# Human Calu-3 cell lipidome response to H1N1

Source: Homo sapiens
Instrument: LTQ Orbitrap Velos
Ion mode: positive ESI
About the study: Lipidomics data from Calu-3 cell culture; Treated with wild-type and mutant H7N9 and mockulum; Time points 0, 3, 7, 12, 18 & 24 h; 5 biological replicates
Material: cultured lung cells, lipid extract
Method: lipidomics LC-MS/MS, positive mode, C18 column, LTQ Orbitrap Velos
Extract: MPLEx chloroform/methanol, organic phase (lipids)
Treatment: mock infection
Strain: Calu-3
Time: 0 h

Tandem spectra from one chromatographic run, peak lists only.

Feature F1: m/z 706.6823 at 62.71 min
183.9730 68
407.2807 5
453.2468 3
454.2177 4
565.5437 27
579.4022 25
580.3621 100
581.4392 5
601.5522 5
630.7220 5
646.7596 4
648.6062 6
688.7251 14
689.6179 10

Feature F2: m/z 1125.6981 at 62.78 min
390.1507 30
531.6385 32
540.5283 31
565.7882 34
714.7810 33
815.4425 34
824.4591 41
831.6337 40
869.4883 60
925.7035 30
1050.8086 38
1064.2712 30
1065.7009 42
1066.9598 29
1067.8931 100
1081.7812 89
1090.9365 40
1098.2411 42
1107.2151 66
1107.8715 100
1108.9066 63
1109.6281 39

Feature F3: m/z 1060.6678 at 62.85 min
330.9694 24
388.9105 23
389.9719 62
434.2789 26
468.8617 22
498.4066 75
574.6206 42
660.4961 28
673.5470 28
745.3602 28
752.4500 21
871.7523 31
875.0614 37
876.6562 28
877.5646 20
1000.9060 31
1001.7531 23
1022.5951 24
1024.9241 51
1043.0229 100
1043.8704 25
1051.5605 21

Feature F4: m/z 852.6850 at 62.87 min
184.0248 90
184.8858 7
185.9845 6
508.4312 5
521.5806 5
568.4272 6
570.0869 7
645.6321 20
668.6689 5
669.6617 42
711.7664 19
729.5914 11
754.6317 6
765.5848 7
792.4766 5
793.6108 100
808.5276 8
809.6592 30
821.5398 10
834.8546 13
836.6205 8
843.6226 15

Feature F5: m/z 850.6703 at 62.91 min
184.0126 87
403.3294 7
492.4882 7
493.3100 5
508.4830 5
531.6755 6
555.7352 6
582.0193 6
582.6360 8
660.0592 6
667.5541 27
709.6025 15
727.5020 17
752.5930 11
763.5079 5
766.9980 6
790.6067 23
791.6366 100
792.6248 12
807.5367 32
817.6472 8
832.8217 9

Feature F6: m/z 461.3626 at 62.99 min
141.1142 4
205.1025 2
226.2042 3
237.1165 2
268.9464 6
277.0492 3
303.1536 5
307.1758 2
321.3246 8
345.4134 2
380.9229 1
404.3989 5
405.7751 2
415.3056 1
431.4354 10
433.4583 1
443.4923 4
452.1860 8
459.2545 4
461.3559 100

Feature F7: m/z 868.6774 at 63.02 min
183.9730 100
207.9589 6
305.9726 7
464.3755 15
490.4944 14
503.1035 6
504.4647 7
544.3922 7
563.5552 11
661.7484 14
683.7251 11
701.6567 5
745.7889 9
770.8253 10
781.6837 20
783.7488 7
808.5896 6
809.5959 27
810.6924 6
825.5916 10
850.5059 7
851.6957 7

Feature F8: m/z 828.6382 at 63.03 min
184.0136 34
184.9999 7
687.6984 100
810.6707 4

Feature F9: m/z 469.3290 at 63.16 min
241.9679 1
257.0550 1
327.3450 1
329.1562 1
351.1537 1
413.3107 1
438.8805 2
460.0251 1
464.2758 1
469.3342 100

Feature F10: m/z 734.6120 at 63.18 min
183.9619 100
184.7966 4
593.6752 12
611.6336 3
716.6644 7
734.6215 43

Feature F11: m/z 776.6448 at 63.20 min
184.0262 100
185.0415 28
186.0675 11
591.5894 8
635.6588 4

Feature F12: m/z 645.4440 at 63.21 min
345.2101 4
383.2378 7
384.3138 8
401.3335 6
402.3058 7
439.3750 17
440.2824 33
458.3134 4
478.2205 5
533.5328 6
534.3317 21
589.5181 15
590.4128 100

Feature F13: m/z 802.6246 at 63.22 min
183.9645 69
184.9703 14
186.0228 7
661.6041 100
784.7760 4

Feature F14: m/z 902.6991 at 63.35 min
183.9398 100
464.5003 6
465.3782 6
490.3918 9
492.4326 7
493.3177 19
592.4395 11
618.1279 5
642.7648 6
707.7137 6
708.5270 10
709.4396 6
761.5950 20
780.9244 5
785.7657 6
815.4211 9
842.5204 41
843.6289 49
859.7222 14
865.8882 6
884.0004 11
884.8878 26

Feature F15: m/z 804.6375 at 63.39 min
184.0099 18
185.0890 4
619.7044 10
661.6232 8
662.6516 11
663.6797 100
664.6564 3
680.6962 11
761.5380 4
786.8043 4

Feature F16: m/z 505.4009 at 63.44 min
111.0066 100
155.0401 79
295.3430 40
298.2238 39
321.7970 53
432.1338 33
446.4663 59
463.5456 56
481.9966 52
487.3245 86
488.1935 86
503.3668 64

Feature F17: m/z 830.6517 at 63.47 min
184.0128 33
645.7231 4
687.9325 5
688.6886 7
689.7303 100
787.6832 6
812.8964 4

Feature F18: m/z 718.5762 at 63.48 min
184.0339 100
478.4214 3
577.5964 10
700.5836 4

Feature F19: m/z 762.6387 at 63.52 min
184.0258 100
505.3932 6
525.5007 5
562.4641 3
617.7753 11
638.7809 11
639.6741 24
664.5702 4
703.1786 4
720.8114 3
730.9537 3
734.8430 3
738.1786 4
743.7401 6
744.5309 5

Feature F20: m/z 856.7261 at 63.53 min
184.0313 100
383.4727 6
592.5498 5
659.5652 3
671.4290 3
715.1289 7
715.7498 42
716.9091 4
733.6733 5
769.6323 12
778.5085 4
797.3948 34
798.4788 11
813.7803 26
814.8604 9
819.5524 4
820.6655 5
823.7714 6
826.8076 3
838.7905 15
848.3647 6
852.3495 5

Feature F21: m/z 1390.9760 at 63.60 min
432.3102 11
622.3054 14
644.4517 11
756.5229 13
772.8376 13
814.7620 14
818.6927 16
837.2202 16
926.6500 13
955.9463 16
974.8452 26
1002.6621 24
1005.7068 15
1045.7267 13
1106.7572 11
1206.9158 22
1215.6324 14
1231.0348 12
1232.0603 13
1330.8286 34
1344.9923 13
1373.0249 100

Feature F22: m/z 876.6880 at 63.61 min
183.9718 48
492.3427 14
493.3093 10
494.4598 7
558.4687 7
592.3065 13
693.5903 24
694.5520 8
734.7703 6
735.6267 80
744.5734 6
753.8149 19
789.6438 6
791.6465 10
817.7130 72
818.6285 7
832.9327 11
833.6942 86
858.3970 20
860.0121 8
867.1211 7
876.6766 100

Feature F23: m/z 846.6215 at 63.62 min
380.3415 7
493.3309 9
499.3973 9
506.4303 13
518.1027 10
561.0679 12
564.2273 12
588.5458 9
593.2661 13
594.2980 10
605.6599 10
632.9858 7
706.2579 11
723.5433 19
786.8885 18
787.6653 100
790.5276 11
800.7024 10
810.7406 11
829.8419 8
833.2998 8
837.8624 30

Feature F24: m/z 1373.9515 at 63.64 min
657.4955 39
771.0200 41
828.3601 40
838.7555 45
1018.3121 45
1038.6353 39
1123.5806 38
1137.3297 45
1170.4270 40
1185.1378 45
1278.9797 49
1283.0829 37
1297.3420 42
1313.8704 61
1315.0728 67
1315.9164 42
1317.0538 38
1339.0125 43
1342.5486 100
1343.7650 44
1355.8883 73
1356.7267 52

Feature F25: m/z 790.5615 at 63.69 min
184.1020 67
185.0899 23
319.8218 31
341.0562 70
506.4245 31
605.4388 87
643.4434 47
664.7402 60
729.4067 22
730.6458 95
747.4893 79
764.2123 100
765.1224 40
772.6567 29
776.7394 18

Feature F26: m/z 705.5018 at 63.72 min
184.0732 19
327.0781 23
453.2190 62
579.3599 100
705.5013 81

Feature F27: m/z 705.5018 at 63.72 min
453.2083 10
579.3943 100
580.3729 7

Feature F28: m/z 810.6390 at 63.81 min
95.0856 4
146.9817 73
184.0730 100
185.0762 4
207.9979 14
264.2679 12
337.2741 8
363.2892 10
391.3210 8
399.1475 5
419.3526 5
603.5334 4
605.5170 6
605.5969 21
627.5154 17
627.6005 8
751.5629 57
810.6364 5

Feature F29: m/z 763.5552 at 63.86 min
146.9816 8
184.0731 100
185.0767 25
186.0776 10

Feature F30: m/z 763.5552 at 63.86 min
184.0204 15
184.9389 4
382.3514 4
495.3058 5
581.7919 4
617.6865 4
618.6219 38
619.5507 8
639.6279 10
640.7711 100
642.4821 6
662.2261 6
666.7781 19
667.6250 7
692.8463 4
700.7638 5
706.9142 6
721.6697 7
722.6940 5
743.1893 4
745.8701 7
755.0221 6

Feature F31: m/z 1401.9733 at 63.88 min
619.4967 16
700.1399 15
742.4316 18
796.8303 22
988.9734 16
1011.4279 42
1034.0759 22
1046.6169 28
1091.1660 18
1197.2072 18
1258.2423 22
1298.4062 15
1340.1403 28
1341.3986 29
1357.7646 15
1358.7180 33
1359.5331 31
1365.5530 26
1367.3147 24
1383.5524 56
1384.1969 100
1385.1827 26

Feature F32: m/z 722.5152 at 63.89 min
183.9909 100
184.9963 23
185.9428 4
703.7367 6
704.6393 10
705.5026 26

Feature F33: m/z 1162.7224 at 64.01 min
525.2603 22
639.1428 84
826.6171 26
851.6666 28
870.7937 24
877.6584 20
878.7649 48
880.7108 34
883.9237 19
891.7463 25
893.5397 32
980.1718 32
1059.9581 35
1073.0573 31
1102.9873 83
1119.3754 23
1120.3901 27
1126.7395 22
1128.0034 41
1129.3416 19
1144.7709 100
1160.5062 20

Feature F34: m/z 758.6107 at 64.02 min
184.0676 28
280.9897 3
339.3537 2
355.3093 3
420.2410 5
425.9848 2
429.0363 3
506.2705 3
519.2451 5
575.5227 2
615.6960 3
623.8776 4
643.5511 3
660.6254 4
678.9365 2
695.6118 3
699.4958 8
730.1871 4
739.9530 8
740.7914 8
753.1693 3
758.6129 100

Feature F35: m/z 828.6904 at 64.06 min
184.0075 100
185.0598 9
687.7784 17
769.5482 4
799.0112 5
819.5265 3

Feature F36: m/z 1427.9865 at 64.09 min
371.3746 26
599.6611 26
637.3718 25
798.2275 37
814.9303 30
824.7358 29
850.2118 34
851.3538 22
876.7365 47
1019.7961 22
1115.6211 29
1190.7263 23
1316.9825 25
1367.9122 77
1381.1722 24
1388.1427 23
1391.1406 29
1392.3993 22
1401.3254 46
1409.5421 58
1410.3470 100
1411.0950 30

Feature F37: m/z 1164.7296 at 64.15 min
498.4658 46
538.3167 29
641.4532 26
642.4176 25
816.1249 47
846.8020 29
879.7740 27
880.6639 42
885.8298 26
957.5657 34
958.6144 80
972.8180 23
1012.0015 29
1093.0654 27
1104.8893 29
1105.5414 23
1106.9178 28
1120.5964 23
1128.8129 25
1146.4882 100
1147.2172 79
1147.9521 47

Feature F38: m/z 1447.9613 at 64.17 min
573.5047 30
575.5278 16
599.5355 17
601.5608 30
829.4681 5
847.4784 94
849.4797 52
855.4298 4
857.5515 4
872.8655 3
873.5214 51
875.4695 100

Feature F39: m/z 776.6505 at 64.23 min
184.1155 100
185.1602 12
547.6757 5
652.7550 35
733.7528 4
740.9319 11
746.4297 7
757.2698 6
761.7668 8
762.9561 7

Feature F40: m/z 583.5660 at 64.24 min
203.2527 19
256.2633 41
284.1708 24
297.3552 37
306.0202 14
312.2712 23
348.2629 28
375.2783 32
423.3407 10
451.5420 22
455.3806 12
456.3643 19
459.5298 37
487.5450 41
509.6907 29
521.5410 31
523.5255 100
525.4438 16
538.5189 23
541.4404 42
565.4435 45
566.1631 31

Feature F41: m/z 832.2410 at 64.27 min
149.0449 33
167.0554 7
184.0734 8
221.0844 42
225.0428 18
239.0950 17
266.9991 5
281.0511 35
285.0099 23
299.0617 40
326.9669 3
341.0180 16
344.9767 9
355.0702 100
359.0283 23
400.9848 9
415.0369 22
418.9952 5
429.0881 5

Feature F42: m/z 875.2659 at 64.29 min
488.5360 3
691.7518 5
733.6698 24
734.7607 9
815.6678 100
816.7294 50
817.5448 4
831.7029 21
832.7185 9
838.9679 3
857.9022 4

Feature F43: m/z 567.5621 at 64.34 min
127.1137 30
142.0772 31
155.1450 44
156.0434 27
169.0084 34
184.1931 29
198.2044 52
211.0836 32
240.2138 41
254.2220 36
255.2698 12
257.2159 22
291.3368 30
293.3547 25
297.2140 58
298.3014 41
309.3340 100
310.2348 95
311.2693 58
417.1189 15
511.2759 13
549.4863 61

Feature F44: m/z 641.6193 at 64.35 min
291.2823 88
307.2063 91
411.9661 35
417.3382 44
434.9598 26
453.1491 37
495.2620 58
531.8906 86
581.1637 44
623.5530 80
624.2104 100

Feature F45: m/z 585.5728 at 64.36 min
143.0070 16
202.1478 21
310.8625 12
329.3963 28
397.2563 12
412.5036 31
435.3820 84
450.3589 52
454.2723 11
484.7634 24
491.2863 17
495.1489 64
521.5018 16
527.5645 21
535.6032 20
541.6536 15
544.2100 26
558.0192 38
567.6146 73
568.3505 40
569.2267 100
579.4651 40

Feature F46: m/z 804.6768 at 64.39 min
183.9928 100
184.9722 44
186.0900 12
680.5980 4
709.4708 13
761.5485 3

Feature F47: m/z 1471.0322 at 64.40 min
825.7998 19
851.3621 26
852.5427 29
855.4760 16
866.4445 16
869.3860 100
870.4877 60
871.6107 42
872.5699 42
878.3546 23
879.5677 49
880.4736 30
895.7224 19
896.6538 21
897.5948 51
898.7205 37
899.5861 16
1028.6799 16
1076.1245 14
1452.2734 45
1453.3685 42
1454.1464 14

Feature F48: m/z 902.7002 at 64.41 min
184.0205 49
464.5211 9
465.5147 4
490.4572 4
492.2847 10
493.3571 4
520.4313 11
546.4158 6
550.3854 3
592.5256 4
593.6502 4
622.0374 5
719.7136 5
841.7152 8
842.6891 31
843.6678 100
844.4832 15
883.8214 4
884.7665 7
885.7457 3

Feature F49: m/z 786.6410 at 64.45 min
184.0094 47
294.3569 4
364.2467 24
392.3254 100
395.3138 35
420.3691 9
423.4309 8
474.4103 17
727.6632 3
768.6605 34

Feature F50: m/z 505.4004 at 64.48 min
231.1393 9
299.0413 12
300.0271 38
384.9909 11
418.1462 26
446.3383 32
449.3172 14
462.3629 35
477.5482 29
485.1956 22
498.3710 100

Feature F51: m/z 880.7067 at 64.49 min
183.9924 100
185.0651 19
186.0166 7
477.5288 4
589.3885 6
594.7191 5
597.5726 4
598.5760 3
695.6805 5
697.7006 7
711.6732 6
739.7498 15
769.3851 4
782.7347 4
820.6733 9
821.7017 97
837.6932 5
849.1255 3
862.9426 7

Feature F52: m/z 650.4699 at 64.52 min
348.1852 8
349.1913 5
350.2820 3
386.2931 9
387.2769 11
388.3283 4
441.3455 14
442.3521 69
443.3239 100
444.3424 65
592.4993 3
593.4930 27
594.4774 47

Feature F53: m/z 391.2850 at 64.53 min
207.0089 8
279.3282 4
293.3070 6
294.2971 100
331.0825 4
335.3482 5
348.9404 4
359.2786 8
373.3519 17
374.3628 15

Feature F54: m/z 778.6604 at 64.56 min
183.9923 52
184.9938 14
186.0494 7
392.3034 5
654.6396 100
710.4550 4
760.6417 3

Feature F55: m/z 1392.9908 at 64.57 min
679.5702 65
727.3594 26
752.5778 34
802.5793 39
804.7667 31
940.7365 31
1052.9539 25
1098.7850 57
1131.0874 26
1174.7767 61
1204.8752 49
1270.5415 34
1321.5356 44
1332.2954 27
1333.3448 58
1335.0796 30
1349.8778 35
1357.5435 22
1367.5594 22
1374.5211 100
1375.1652 90
1383.7856 57

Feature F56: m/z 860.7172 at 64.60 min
184.0300 57
311.2411 16
476.4326 52
490.3832 12
564.5240 16
577.6907 23
605.7562 16
672.3560 11
697.8749 24
709.4706 40
711.4617 33
760.8018 15
773.6801 29
795.1066 11
801.6790 83
802.4814 46
803.6351 20
804.4810 66
817.6057 100
842.0917 38
842.8755 38
851.2590 35

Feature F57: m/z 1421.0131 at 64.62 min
799.3566 10
800.7865 17
817.6389 12
821.0294 13
827.7164 22
828.5435 49
845.5818 71
846.5929 93
853.3190 33
854.4336 15
859.5948 11
871.5511 50
872.5730 100
877.8716 16
899.6614 13
900.4968 15
902.7699 15
1192.6394 10
1392.9392 10
1397.6760 25
1403.2482 49
1404.1354 21

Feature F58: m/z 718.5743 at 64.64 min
183.9389 100
279.1317 3
324.3036 4
361.3647 5
378.3563 4
427.2426 3
434.1155 6
480.4503 5
495.5751 4
593.5586 4
602.6222 5
603.7073 4
643.5084 4
658.2588 10
671.8934 7
681.8499 4
699.9045 24
700.7837 20

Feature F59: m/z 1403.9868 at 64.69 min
628.4301 16
755.4572 58
756.4996 100
757.4692 23
812.6786 25
852.6049 20
937.9396 22
1086.6194 20
1122.9524 21
1210.1216 15
1211.1519 36
1219.1676 16
1272.5046 18
1291.0188 15
1292.0541 15
1342.2650 18
1343.5637 21
1346.5812 17
1385.3405 48
1386.2776 54
1386.8862 22
1394.2742 15

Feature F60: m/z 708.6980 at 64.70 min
184.0251 37
185.1096 9
313.3222 11
383.3762 10
409.3491 10
411.4140 10
423.4638 11
563.7560 15
580.4734 16
581.5317 16
582.5309 18
585.4650 19
610.9840 9
618.8237 8
648.5692 12
653.4430 21
663.5215 47
666.5886 8
667.4460 9
690.5795 77
691.5148 100
693.4620 61

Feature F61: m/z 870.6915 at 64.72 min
184.0607 100
487.3393 13
489.5288 22
490.4427 21
492.4521 32
504.2723 13
507.4400 12
545.4922 11
546.3611 14
575.7893 12
678.8635 15
747.7249 20
783.6055 15
799.4010 17
811.5850 46
814.5858 32
834.8962 11
843.4753 57
844.4962 14
851.8744 34
852.7634 16
853.6650 20

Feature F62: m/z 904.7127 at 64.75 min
184.1221 44
431.1684 19
464.4536 37
465.5680 48
492.4911 43
493.4569 26
522.6615 22
546.5441 18
593.8651 21
605.3790 18
623.6815 20
710.4590 97
721.7239 55
722.5594 43
763.7134 25
817.6235 22
844.7850 28
845.7759 100
846.7690 35
858.7877 21
886.8391 62
888.5325 24

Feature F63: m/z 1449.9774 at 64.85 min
573.5482 3
575.5257 33
601.5448 34
603.6184 3
831.4956 5
847.4696 9
849.4674 92
850.3784 3
857.4625 5
875.4484 100
877.5159 10
